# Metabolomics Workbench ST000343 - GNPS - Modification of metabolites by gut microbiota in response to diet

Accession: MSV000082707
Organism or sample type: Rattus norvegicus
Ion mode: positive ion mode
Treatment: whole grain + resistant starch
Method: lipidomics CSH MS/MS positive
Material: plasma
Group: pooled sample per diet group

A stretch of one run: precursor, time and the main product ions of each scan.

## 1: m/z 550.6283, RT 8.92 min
<peaks>
550.6330 100.00
117.0505 26.95
252.8954 18.54
395.2407 13.99
254.8994 11.61
546.7023 11.07
167.1657 10.89
312.7687 10.56
465.9223 10.05
102.9641 9.41
455.9949 9.41
134.0227 9.30
470.2096 9.27
69.8906 8.93
488.3062 8.93
470.4579 8.86
302.1954 8.62
486.0724 8.53
481.2847 8.52
115.8994 8.34
279.2305 8.16
152.1039 8.01
489.7131 7.95
178.1935 7.92
</peaks>

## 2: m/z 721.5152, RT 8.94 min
<peaks>
59.0612 100.00
397.2746 21.28
347.3044 11.77
685.6608 6.15
403.1062 5.61
398.1434 3.54
109.1354 3.49
347.3631 3.46
397.3460 3.42
526.0963 3.42
503.3701 3.41
101.0447 3.21
704.8049 3.04
607.4946 2.85
90.9947 2.77
332.7574 2.73
78.1095 2.68
501.9525 2.57
371.8297 2.56
676.7613 2.56
608.8525 2.55
384.9772 2.54
51.9663 2.51
199.8045 2.50
658.6716 2.50
177.1608 2.46
354.8094 2.40
248.8916 2.35
</peaks>

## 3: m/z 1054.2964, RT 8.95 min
<peaks>
281.0492 100.00
355.0695 41.21
341.0167 35.79
429.0965 30.71
221.0783 24.32
503.0995 24.21
73.0490 20.08
689.7337 16.00
497.3441 15.80
443.1464 15.42
787.4564 14.06
336.0902 12.83
845.3264 12.65
577.1208 12.30
1054.3033 12.12
637.0967 11.71
295.0949 11.24
837.6672 11.18
369.7115 11.13
886.2664 10.86
634.7167 9.57
1001.1273 8.47
886.3773 8.46
281.1459 8.45
609.1632 7.95
914.6970 7.91
578.8423 7.63
489.8406 7.46
</peaks>

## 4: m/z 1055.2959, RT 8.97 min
<peaks>
355.0707 100.00
429.0842 64.06
281.0484 48.54
356.0677 46.80
341.0151 38.01
503.1040 37.84
221.0805 35.23
147.0707 32.93
430.0918 26.54
504.1166 25.63
503.1565 21.63
416.0260 20.69
74.0500 15.49
295.0963 14.47
1055.2850 14.15
577.1331 11.33
369.1175 10.85
150.0422 9.24
222.0802 8.95
429.2073 8.84
221.1378 8.03
745.6910 7.65
150.0842 7.63
207.0220 7.60
415.0225 7.33
295.1352 7.26
430.4453 6.84
578.1270 6.55
</peaks>

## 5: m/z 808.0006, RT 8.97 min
<peaks>
808.0027 100.00
184.0679 60.11
130.1198 41.26
103.0435 26.37
501.2760 23.74
529.9018 23.40
184.1059 18.71
750.5413 18.26
145.1088 17.71
167.9316 17.71
722.2723 17.71
126.0392 16.76
675.9719 16.74
767.2554 15.99
494.5554 15.84
287.2183 14.14
501.3263 13.98
625.0728 13.98
255.8999 13.88
546.8073 12.99
141.0087 12.68
100.0360 12.21
188.9544 12.16
407.7234 12.05
400.2940 12.01
81.8872 11.86
341.3199 11.83
446.0286 11.14
</peaks>

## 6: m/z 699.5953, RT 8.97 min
<peaks>
104.9999 100.00
83.0824 71.53
57.0719 26.12
623.2069 26.10
94.8820 16.50
347.7276 15.37
341.2350 15.36
105.0439 15.22
105.1206 14.73
623.7663 13.04
671.0974 13.04
63.9728 13.01
429.9449 13.00
427.2930 12.15
163.8405 11.96
227.8174 11.96
370.4520 11.93
549.2025 11.93
272.9709 11.44
519.6987 11.24
697.5417 10.93
62.0849 10.89
469.0639 10.88
478.3903 10.87
</peaks>

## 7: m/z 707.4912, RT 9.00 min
<peaks>
45.0462 100.00
45.0711 13.89
625.7405 6.49
607.4097 5.34
91.0167 5.33
580.2671 5.33
139.9265 5.22
626.5817 5.00
494.5441 4.87
179.0980 4.63
617.5988 4.60
245.2800 4.59
680.9692 4.25
617.7701 4.25
129.1013 3.94
614.9178 3.92
275.1595 3.90
683.6099 3.90
297.1342 3.89
374.7539 3.89
690.9433 3.89
118.0447 3.89
</peaks>

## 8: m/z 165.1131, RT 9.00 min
<peaks>
66.0364 100.00
40.0153 51.12
136.0850 24.35
78.0290 21.52
81.0615 21.50
78.0758 20.47
150.9086 13.87
109.8950 13.34
66.0651 11.87
55.0288 11.69
66.0847 11.62
63.9818 9.72
147.9106 9.69
</peaks>

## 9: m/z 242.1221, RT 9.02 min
<peaks>
106.0652 100.00
168.0443 17.91
212.2361 6.84
93.0711 6.83
98.1341 6.76
167.8994 6.70
190.8064 6.23
106.1175 6.19
203.9890 6.07
93.0529 5.97
97.1105 5.71
</peaks>

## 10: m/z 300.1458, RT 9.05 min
<peaks>
106.0667 100.00
147.0257 25.24
300.1439 19.87
282.1209 17.27
107.0625 12.67
93.0558 9.49
65.0755 9.12
65.0439 8.80
176.0516 8.04
180.0406 7.68
109.0858 7.31
176.0843 5.87
229.1844 5.17
91.9152 4.70
145.0778 4.70
274.9689 4.50
125.9298 4.41
101.9991 4.40
248.7378 4.39
189.1283 4.38
241.2577 4.08
</peaks>

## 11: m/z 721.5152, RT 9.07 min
<peaks>
397.2706 100.00
59.0597 80.27
397.3320 19.42
446.9876 10.62
548.3544 10.50
246.9760 9.97
334.2511 8.12
59.0834 7.89
236.7736 7.80
244.1124 7.33
170.0121 7.24
397.4377 7.16
499.0237 7.15
361.7563 6.91
717.2106 6.81
264.8418 6.80
521.3901 6.65
339.2432 6.62
102.9001 6.61
202.8937 6.60
651.1160 6.60
532.1827 6.43
607.4772 6.17
685.7593 6.12
508.6159 6.09
</peaks>

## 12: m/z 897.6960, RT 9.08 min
<peaks>
897.6966 100.00
557.7437 16.24
41.9991 13.84
766.8743 11.02
571.1689 9.96
564.8156 9.82
752.0897 9.11
463.2478 9.09
725.4562 8.49
349.7120 8.44
276.0082 8.39
185.1278 7.91
112.0868 7.88
63.8854 7.86
359.1632 7.86
485.3886 7.86
204.8213 7.79
621.1727 7.77
179.1596 7.75
708.1100 7.73
136.0386 7.29
215.9087 7.29
752.2945 7.18
208.0396 7.14
462.1852 7.14
133.0138 7.10
151.8769 7.10
188.9859 7.10
</peaks>

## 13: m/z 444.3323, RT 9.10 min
<peaks>
89.0584 100.00
165.0839 70.75
384.8284 65.19
121.0652 29.69
166.0461 22.97
133.0872 18.88
45.0359 16.64
136.0834 15.56
133.1208 14.37
277.1996 13.65
128.0591 12.46
170.9521 12.45
90.0603 11.57
89.1199 11.54
326.8746 10.65
338.4076 10.54
387.3342 9.94
307.7926 9.71
49.9654 9.66
221.1818 9.66
</peaks>

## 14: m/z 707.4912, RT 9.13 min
<peaks>
45.0451 100.00
564.3306 14.36
485.2038 11.72
209.1248 8.76
392.6772 8.29
442.2933 7.95
508.1379 4.20
461.2472 3.92
563.9750 3.83
426.3809 3.80
615.6301 3.78
474.3035 3.68
303.3449 3.65
541.2361 3.65
337.8482 3.64
375.3548 3.39
538.5002 3.38
461.8889 3.36
560.3236 3.36
469.8502 3.16
394.4319 3.15
697.1490 3.13
129.8333 3.10
237.7462 3.09
366.7907 3.09
686.8580 3.08
299.2471 3.08
100.0054 3.02
</peaks>

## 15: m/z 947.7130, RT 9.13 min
<peaks>
947.7079 100.00
119.0858 24.95
146.8357 22.07
695.0565 17.98
125.8729 12.59
624.4990 11.46
623.5197 9.57
383.8710 7.70
650.7018 7.65
741.5963 7.60
567.4163 6.55
608.6671 6.51
923.8049 6.51
900.6969 6.48
454.9907 6.27
157.8229 6.17
556.7805 6.05
97.9349 5.65
804.3193 5.64
550.2803 5.55
388.7428 5.55
368.9170 5.50
451.1016 5.50
172.1786 5.50
351.1529 5.49
364.4513 5.48
555.8954 5.38
902.5049 5.16
</peaks>

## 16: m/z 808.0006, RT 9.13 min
<peaks>
808.0043 100.00
145.1145 17.83
251.2432 9.88
112.8486 8.87
732.8387 7.53
370.7838 7.41
145.1561 6.99
498.7673 6.51
175.0320 6.41
246.0093 5.49
675.9722 5.47
582.0261 5.44
392.3763 5.42
705.8143 5.32
379.0132 5.02
312.9539 4.94
725.1315 4.94
560.3236 4.94
118.8449 4.93
642.0024 4.93
145.8917 4.93
440.8742 4.60
196.8437 4.57
676.0317 4.53
</peaks>

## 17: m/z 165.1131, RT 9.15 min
<peaks>
83.0583 100.00
123.0888 50.54
80.0441 32.47
162.0760 29.05
90.0147 27.93
65.0360 27.32
132.9741 24.07
</peaks>

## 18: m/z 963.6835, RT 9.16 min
<peaks>
963.6706 100.00
522.0582 19.64
476.5590 15.44
301.1528 13.05
414.0302 11.76
867.9535 11.41
443.5205 10.88
440.2788 10.77
468.5292 10.52
609.9819 10.52
467.2495 9.81
825.4949 8.58
89.8861 8.58
817.0423 8.54
610.0374 8.35
645.8207 7.93
179.0288 7.77
920.6124 7.75
296.2339 7.73
523.9507 7.73
257.1709 7.48
752.0712 7.40
109.1089 7.08
271.2383 7.08
260.9600 7.03
48.9073 7.02
255.7437 7.01
927.2294 7.01
</peaks>

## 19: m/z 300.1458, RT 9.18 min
<peaks>
106.0635 100.00
210.1825 30.81
93.0537 29.03
91.0557 27.00
137.0097 21.55
106.0924 21.07
45.0311 19.85
300.1484 18.97
111.0470 13.92
236.0800 12.82
108.9769 12.72
149.0204 11.14
180.0328 9.84
208.0690 9.75
121.0088 8.89
79.0552 7.06
137.0789 6.96
102.0279 6.55
121.0247 6.38
169.0586 6.16
282.1203 5.44
78.9820 5.40
133.8497 4.75
122.8864 4.69
189.1833 4.64
274.2342 4.54
93.0852 4.41
283.8674 4.41
</peaks>

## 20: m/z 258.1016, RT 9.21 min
<peaks>
106.0663 100.00
93.0564 56.64
174.0934 22.47
145.0834 19.48
179.9072 14.62
178.9908 13.88
167.9840 12.70
204.0985 11.63
128.9908 11.62
</peaks>

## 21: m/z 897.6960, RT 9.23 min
<peaks>
897.6932 100.00
618.6204 20.37
389.3518 9.78
847.3143 9.56
261.9213 7.26
155.9739 6.20
623.7092 6.09
505.1758 5.66
273.1397 5.34
541.3295 5.20
879.6448 4.93
895.6530 4.78
656.0500 4.77
181.9689 4.76
758.7914 4.71
310.1761 4.50
289.9796 4.44
709.6545 4.40
207.0960 4.36
274.8927 4.35
311.0462 4.35
577.9727 4.34
800.1215 4.34
495.1177 4.33
573.7411 4.33
367.8419 4.17
130.8308 4.09
698.0626 4.09
</peaks>

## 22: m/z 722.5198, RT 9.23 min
<peaks>
59.0621 100.00
397.2661 40.97
398.2772 31.42
57.0319 25.37
426.7713 19.42
607.3829 18.21
60.0853 17.64
663.9198 16.94
59.0852 16.20
444.9015 13.87
665.1884 13.00
347.2839 12.35
663.4109 11.35
594.8445 7.06
185.9030 7.01
528.7975 6.82
657.3011 6.58
688.9218 6.50
550.3449 6.23
678.7382 6.05
462.8190 5.88
504.5686 5.59
379.3380 5.43
711.9009 5.09
581.0289 5.05
251.2347 5.00
446.3322 4.96
223.9853 4.93
</peaks>

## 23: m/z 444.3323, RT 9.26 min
<peaks>
57.0681 100.00
45.0370 68.07
147.0671 30.30
131.0687 16.16
165.1294 14.07
127.0665 13.20
403.0795 12.36
394.2023 12.35
405.9908 12.33
165.0889 11.17
429.0052 11.01
285.8836 10.65
128.0309 10.44
288.7873 9.70
75.0703 9.64
87.0761 9.01
47.0060 8.79
155.9888 8.76
213.0401 8.76
</peaks>

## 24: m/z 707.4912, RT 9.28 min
<peaks>
45.0481 100.00
707.4833 30.37
663.4457 19.24
86.0573 10.86
552.3207 9.03
560.4047 8.74
690.5330 7.97
357.9463 7.90
654.7408 7.90
215.2088 6.67
646.5400 6.47
106.1358 6.01
460.9015 5.84
66.0849 5.83
480.4780 5.83
400.2140 5.43
41.9738 5.41
215.0385 5.27
549.3244 5.14
288.1924 5.08
639.7189 5.08
604.1116 5.06
341.2986 4.99
161.8612 4.64
466.3059 4.64
676.6290 4.63
119.9938 4.62
551.3718 4.59
</peaks>

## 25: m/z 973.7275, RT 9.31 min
<peaks>
973.7285 100.00
355.1997 10.70
290.9066 5.97
647.5489 5.12
627.5181 4.31
671.5917 3.85
954.0208 3.68
440.9240 3.42
647.5005 3.25
466.2187 3.16
671.5292 3.05
692.0911 2.89
901.4210 2.84
362.9834 2.84
615.4168 2.84
235.1143 2.82
280.0837 2.69
422.1438 2.66
179.8369 2.63
709.3333 2.62
694.5718 2.62
133.9629 2.61
236.9684 2.53
730.9571 2.47
219.1621 2.46
637.9336 2.42
183.9660 2.41
508.0849 2.41
</peaks>

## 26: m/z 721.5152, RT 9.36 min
<peaks>
59.0630 100.00
397.2848 38.50
544.3156 8.73
474.3654 8.25
648.3695 7.75
700.7817 6.89
385.9333 6.74
554.5479 6.43
275.7216 5.97
417.3771 5.93
392.8471 5.57
392.7788 5.51
380.0654 5.50
289.2561 5.50
226.2681 5.18
55.9662 5.16
649.1229 5.11
676.0153 4.84
177.8627 4.82
409.1915 4.76
390.9822 4.73
95.9764 4.71
607.4026 4.54
205.7757 4.35
358.3795 4.35
561.5604 4.34
335.7922 4.32
630.5596 4.29
</peaks>

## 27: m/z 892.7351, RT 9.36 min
<peaks>
547.4607 100.00
573.4737 53.71
275.2042 45.87
243.2053 45.48
623.4982 42.70
892.7374 40.43
595.4630 36.89
45.0338 35.28
147.1152 31.88
177.1590 29.96
133.1074 29.30
121.1024 28.32
597.4960 24.19
317.2141 23.23
573.8148 22.58
596.4462 20.61
307.2198 20.53
50.9203 19.43
647.4993 18.40
167.9317 16.42
547.6198 16.32
421.3634 15.66
253.2111 14.81
806.5341 14.78
224.2164 14.58
309.6700 14.53
687.6696 14.53
638.7665 13.75
</peaks>

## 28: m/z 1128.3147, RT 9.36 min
<peaks>
355.0681 100.00
429.0914 87.65
503.1015 71.04
221.0812 55.18
295.0924 43.14
1128.3134 30.57
281.0564 21.96
62.9615 19.30
430.1079 14.36
577.1339 12.21
92.0719 11.61
190.1954 11.06
336.2555 10.85
1007.8599 10.78
224.8102 10.76
1069.0868 10.62
779.6665 10.03
965.0884 9.53
431.0316 8.88
355.1356 8.71
737.9622 8.56
380.4572 8.56
106.1406 8.17
844.6880 8.11
1101.8724 8.09
136.9177 8.00
260.9024 7.96
322.2379 7.93
</peaks>

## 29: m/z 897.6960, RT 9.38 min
<peaks>
119.0767 100.00
598.4850 53.46
814.1735 44.36
358.1994 43.56
241.9369 39.89
139.1066 37.84
587.2479 36.12
700.1384 35.48
119.0960 33.38
777.5320 32.63
234.8764 31.63
435.7213 31.61
270.0195 31.38
786.3543 31.30
363.3488 31.25
840.1337 29.76
285.0701 29.68
688.6050 29.37
264.2085 29.25
503.4890 28.94
136.8294 28.50
616.0012 27.53
73.0142 27.32
518.3254 27.30
227.8868 27.22
446.3076 27.19
302.9948 27.17
60.9765 27.09
</peaks>

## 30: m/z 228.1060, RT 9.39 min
<peaks>
106.0662 100.00
93.0533 65.23
66.0333 32.71
93.0989 16.89
136.0184 11.58
84.0200 9.83
145.9125 9.65
</peaks>

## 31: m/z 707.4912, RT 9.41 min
<peaks>
45.0453 100.00
256.8430 14.44
663.4525 12.45
87.0361 10.31
58.0779 7.48
275.1302 6.90
577.9404 5.91
526.6617 5.48
607.4078 5.07
551.3158 4.87
301.6964 4.85
512.4445 4.79
445.4338 4.76
498.9961 4.55
191.0602 4.43
653.6142 4.36
702.8000 4.35
303.7648 4.35
323.2792 4.35
58.0073 4.18
86.9317 4.10
420.6938 4.05
355.3606 4.04
664.2411 4.03
378.8120 4.01
422.8044 3.99
</peaks>

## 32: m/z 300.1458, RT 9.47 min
<peaks>
106.0653 100.00
93.0577 56.88
106.0895 34.79
91.0504 32.40
300.1477 23.02
83.0611 17.15
130.8947 12.44
45.0343 10.38
108.9804 9.10
83.0818 9.06
255.2204 5.24
91.1207 5.23
80.0501 4.77
266.9608 4.61
93.1113 4.53
107.1259 4.21
233.8829 3.88
200.0809 3.57
218.1429 3.57
250.2227 3.49
</peaks>

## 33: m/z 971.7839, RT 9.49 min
<peaks>
45.0463 100.00
650.5297 34.81
623.4930 32.25
673.5304 31.15
267.1864 29.66
688.8893 24.68
169.0911 22.20
724.5706 18.46
404.6868 17.96
290.9982 17.31
257.2463 17.29
649.4758 16.58
403.2854 15.28
798.0707 15.08
278.7853 14.78
316.7107 14.32
184.8313 14.29
649.5330 14.29
758.5120 12.92
968.5372 12.50
203.1842 12.49
414.3379 11.83
624.2111 11.73
850.1923 11.66
498.4335 11.63
275.0262 11.61
50.0141 11.00
508.7324 10.78
</peaks>

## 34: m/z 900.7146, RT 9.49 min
<peaks>
900.7070 100.00
603.7128 13.02
303.2294 9.48
896.0173 7.97
163.1465 7.42
899.1482 6.17
80.9888 5.13
896.7856 5.07
183.9272 4.81
392.3852 4.79
275.2072 4.70
681.2412 4.63
217.7787 4.49
892.9913 4.49
868.5158 4.35
151.8061 4.14
389.3261 4.09
581.9146 4.08
485.2239 4.08
316.1424 4.07
399.6737 4.07
401.4901 3.77
761.8454 3.77
330.7905 3.76
645.3247 3.76
721.3929 3.76
700.8934 3.74
468.2534 3.59
</peaks>

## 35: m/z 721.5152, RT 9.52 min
<peaks>
59.0606 100.00
397.2684 59.52
42.0320 20.06
60.0786 15.53
183.0587 15.36
40.9394 15.21
42.0417 14.05
698.8078 11.29
130.9375 7.93
93.0609 7.68
605.6495 7.42
238.0382 7.34
703.7449 7.20
471.8418 6.85
543.8896 6.85
560.4353 6.76
578.2624 6.72
546.5941 6.71
163.0150 6.68
383.2535 6.51
43.0064 6.46
266.1440 6.35
685.0522 6.32
123.0009 5.81
115.0679 5.79
208.1387 5.79
482.4356 5.78
373.4205 5.77
</peaks>

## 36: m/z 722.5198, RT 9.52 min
<peaks>
60.0766 100.00
59.0618 92.38
397.2711 33.74
60.0566 29.15
663.4807 17.70
607.3998 16.91
551.3218 15.82
553.3022 14.58
470.0072 13.42
45.0477 10.93
607.4601 9.72
81.0058 9.24
84.0845 9.07
324.8930 8.61
169.8123 8.44
149.0005 8.17
152.1315 7.35
223.7690 7.35
106.9536 7.32
665.1288 7.29
345.3036 7.26
479.4711 7.24
52.0098 6.71
330.6909 6.71
355.1247 6.65
698.8013 6.65
630.3203 6.51
</peaks>

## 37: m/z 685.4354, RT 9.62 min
<peaks>
685.4401 100.00
571.3221 10.66
256.8372 7.97
587.1017 5.75
236.9231 5.30
112.8891 5.11
359.7552 4.92
256.8860 4.62
650.5601 4.39
453.3077 4.35
669.1943 3.98
230.0942 3.97
611.8311 3.97
494.1337 3.96
213.0818 3.76
590.1043 3.70
143.9206 3.66
549.7007 3.66
294.7427 3.66
378.7585 3.59
195.0908 3.42
413.9461 3.39
584.2451 3.36
194.1055 3.19
394.0100 3.11
</peaks>

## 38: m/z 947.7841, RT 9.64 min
<peaks>
45.0489 100.00
191.1375 20.17
626.5249 19.73
307.0383 17.52
555.4706 17.29
97.0737 14.87
269.2126 13.93
337.2615 11.03
157.1014 9.77
59.9201 9.33
386.8828 8.97
521.3144 8.66
202.1993 8.09
429.1482 7.24
72.0215 7.20
597.4783 6.93
755.7930 6.92
70.0366 6.76
535.3798 6.50
107.0866 6.48
469.8883 6.40
691.0328 6.40
232.9093 6.39
372.3790 6.32
136.9663 6.31
163.0111 6.30
933.0118 6.30
147.8482 6.29
</peaks>

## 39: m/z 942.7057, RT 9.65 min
<peaks>
942.7090 100.00
341.3416 34.30
188.9864 16.00
610.7813 10.34
41.9814 10.31
934.0823 9.77
238.9888 9.26
493.5861 9.16
623.5169 8.93
826.7763 8.73
578.8984 8.18
587.1518 8.12
245.7302 7.61
119.9814 7.43
200.8457 7.43
508.7717 7.43
596.6962 7.43
315.0408 7.09
266.9425 6.92
335.2171 6.90
69.0691 6.90
55.0817 6.88
847.9399 6.81
348.2034 6.74
634.9301 6.67
747.2126 6.67
210.8248 6.40
889.5963 6.34
</peaks>

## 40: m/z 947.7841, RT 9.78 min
<peaks>
45.0486 100.00
625.5270 72.46
179.1745 64.75
121.1020 52.44
286.2201 45.83
157.0948 45.09
600.5005 44.07
601.5160 43.38
146.1046 40.87
541.4001 39.58
338.2755 39.18
203.1741 39.14
198.0811 37.50
215.1768 36.57
85.0654 34.38
649.5074 32.62
131.0829 30.98
624.5010 29.52
269.2243 27.95
289.2704 27.17
79.0563 26.73
189.1516 26.64
625.6030 23.86
337.2664 23.27
95.0850 22.94
313.2571 22.05
533.4479 21.40
145.1037 20.69
</peaks>

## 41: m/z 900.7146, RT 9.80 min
<peaks>
900.7083 100.00
504.5566 37.79
67.0584 14.15
605.5314 13.85
111.1109 9.52
601.5062 9.38
600.5176 8.23
644.4783 6.99
95.0921 6.21
794.2349 5.57
107.0820 5.19
152.1486 5.08
263.2372 4.97
325.2304 4.90
597.5397 4.38
601.9584 4.36
603.5193 4.33
504.8150 4.31
605.6120 4.21
624.5003 4.11
561.0159 3.72
745.2845 3.34
602.5257 3.31
573.4882 3.29
645.2813 3.12
723.1228 3.08
891.2930 2.94
504.7127 2.89
</peaks>

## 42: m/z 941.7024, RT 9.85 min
<peaks>
941.7055 100.00
60.0795 19.20
81.9424 6.01
122.8675 5.83
352.9962 5.63
787.7579 5.09
716.1916 4.80
59.0604 4.62
99.0269 4.46
632.0294 4.37
665.6645 4.37
583.4661 4.29
634.2409 3.91
592.4245 3.89
176.1282 3.88
118.1261 3.72
455.8483 3.64
304.1700 3.44
433.0959 3.43
934.4689 3.41
928.1780 3.32
510.3547 3.27
492.4129 3.26
176.8150 3.16
402.6657 3.16
281.9184 3.16
418.0828 3.16
278.3441 3.13
</peaks>

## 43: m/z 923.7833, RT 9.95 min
<peaks>
651.5386 100.00
59.0623 73.38
574.4872 73.17
906.7592 64.98
213.1660 62.66
600.5014 62.46
573.4921 53.17
45.0464 50.27
315.2458 45.43
923.7956 45.02
579.5265 44.61
626.5097 40.82
164.1477 37.95
652.5623 37.95
577.4949 36.28
625.5413 34.62
648.4725 27.85
601.5159 27.70
163.1386 26.47
43.0523 25.12
129.0885 25.10
602.5168 24.35
264.2393 23.72
159.1030 22.73
651.6307 21.93
652.2164 21.21
753.7115 20.14
83.0817 19.59
</peaks>

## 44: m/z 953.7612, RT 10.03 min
<peaks>
953.7666 100.00
786.9188 10.76
924.4047 6.49
934.7311 5.85
429.6951 5.20
722.7443 5.08
548.2209 4.80
927.4061 4.55
649.4992 4.28
626.5204 4.14
903.8556 3.94
784.9710 3.80
260.8949 3.47
181.1331 3.45
591.2780 3.44
62.9832 3.42
136.9913 3.30
758.0565 3.29
282.8252 3.23
307.9945 3.23
799.0015 3.23
247.9862 3.23
200.9244 3.18
132.1323 3.09
935.6276 3.08
65.9909 3.08
538.6204 3.02
798.6606 3.02
</peaks>

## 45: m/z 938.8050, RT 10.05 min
<peaks>
59.0622 100.00
60.0808 59.33
60.0546 12.17
762.2034 11.03
354.7254 7.42
191.8152 5.68
406.9987 4.09
193.1968 3.87
857.6625 3.78
547.4133 3.72
490.0943 3.60
284.8571 3.40
346.1650 3.31
831.6364 3.26
887.8133 3.24
873.4955 3.24
601.5590 3.11
844.6772 3.11
583.8420 3.08
107.0361 3.06
889.4792 2.97
777.3276 2.97
770.6637 2.95
884.9318 2.93
530.1744 2.91
563.5267 2.89
231.2022 2.79
375.4099 2.76
</peaks>

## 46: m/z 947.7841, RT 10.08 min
<peaks>
203.1786 100.00
81.0689 81.30
69.0454 65.92
651.5342 54.05
161.1289 45.90
599.4765 43.19
189.1633 42.26
625.5103 42.11
947.7787 41.80
169.0900 40.92
627.5450 34.64
337.2674 34.30
97.1033 29.69
314.2805 29.42
143.0818 29.03
600.5096 28.64
313.2628 27.42
225.1617 26.83
761.3512 26.42
263.2426 24.95
69.0653 24.80
739.6057 24.73
109.0993 24.57
330.2346 24.08
650.5598 23.77
319.2650 23.75
201.1594 23.55
628.2938 22.92
</peaks>

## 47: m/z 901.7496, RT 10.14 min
<peaks>
602.5267 100.00
603.5231 78.32
45.0453 56.87
601.5132 54.45
600.5044 39.69
599.5082 31.63
604.5261 25.63
884.7484 17.75
109.0997 14.94
529.4752 13.77
161.1297 12.46
329.8298 12.39
702.5330 11.68
306.2471 11.65
883.7803 11.27
97.0954 10.85
133.1040 10.65
147.1193 10.62
113.0925 9.90
303.2186 9.43
111.0852 9.23
601.1551 9.06
81.0668 8.71
83.0897 8.41
253.1869 8.33
600.6077 8.14
605.5590 8.05
46.0499 7.65
</peaks>

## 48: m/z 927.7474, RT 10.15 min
<peaks>
927.7418 100.00
808.0137 13.11
45.0457 12.76
69.0486 9.41
46.0386 8.97
353.2459 6.88
405.4871 6.38
161.1288 6.28
623.4980 4.14
161.1836 3.47
513.7709 3.43
471.7107 3.39
101.0033 3.33
508.0320 3.32
630.5305 3.29
719.1877 3.16
239.2268 3.05
518.7176 2.98
46.0507 2.97
210.0573 2.92
605.5155 2.91
43.0526 2.91
696.1463 2.88
816.2111 2.83
270.2730 2.80
800.0880 2.75
388.7509 2.66
333.1971 2.61
</peaks>

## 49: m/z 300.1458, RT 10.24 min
<peaks>
106.0644 100.00
300.1459 39.94
87.0658 34.16
93.0584 25.29
78.0288 16.86
77.0362 11.14
87.0901 9.95
106.1241 9.26
96.9747 6.07
267.8246 5.44
271.7211 5.43
232.7980 5.24
122.9945 5.11
71.9724 4.85
40.0136 4.79
169.1400 4.60
227.0808 4.56
210.0614 4.55
</peaks>

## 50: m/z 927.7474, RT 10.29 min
<peaks>
45.0462 100.00
69.0705 72.54
67.0568 61.00
576.5053 59.44
627.5208 56.99
602.5090 48.70
602.5463 40.88
807.9989 38.14
909.8159 35.28
603.5377 33.57
151.1062 31.39
625.5083 31.04
628.5373 30.28
79.0513 28.46
626.4921 28.16
577.5076 26.59
173.1300 24.81
610.3975 23.39
652.5308 23.19
315.2603 23.09
107.0817 22.79
576.5599 22.70
654.5561 21.19
131.0877 20.03
303.6849 19.07
121.0488 18.56
655.5797 18.26
346.2832 18.25
</peaks>

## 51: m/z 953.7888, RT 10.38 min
<peaks>
603.5285 100.00
45.0467 98.65
81.0638 61.35
602.5173 57.48
654.5391 57.03
604.5424 42.14
337.2488 39.21
653.5466 38.04
55.0530 35.43
72.0509 34.93
67.0585 33.47
107.0795 32.14
614.0354 31.06
318.2865 30.90
655.5879 29.84
171.1106 28.92
651.5084 26.98
669.0755 25.97
655.5245 25.95
131.0914 25.36
630.5703 25.11
435.9234 25.05
613.4518 25.05
100.0843 23.36
159.1117 23.15
652.5367 23.09
109.0990 22.09
265.2688 20.62
</peaks>
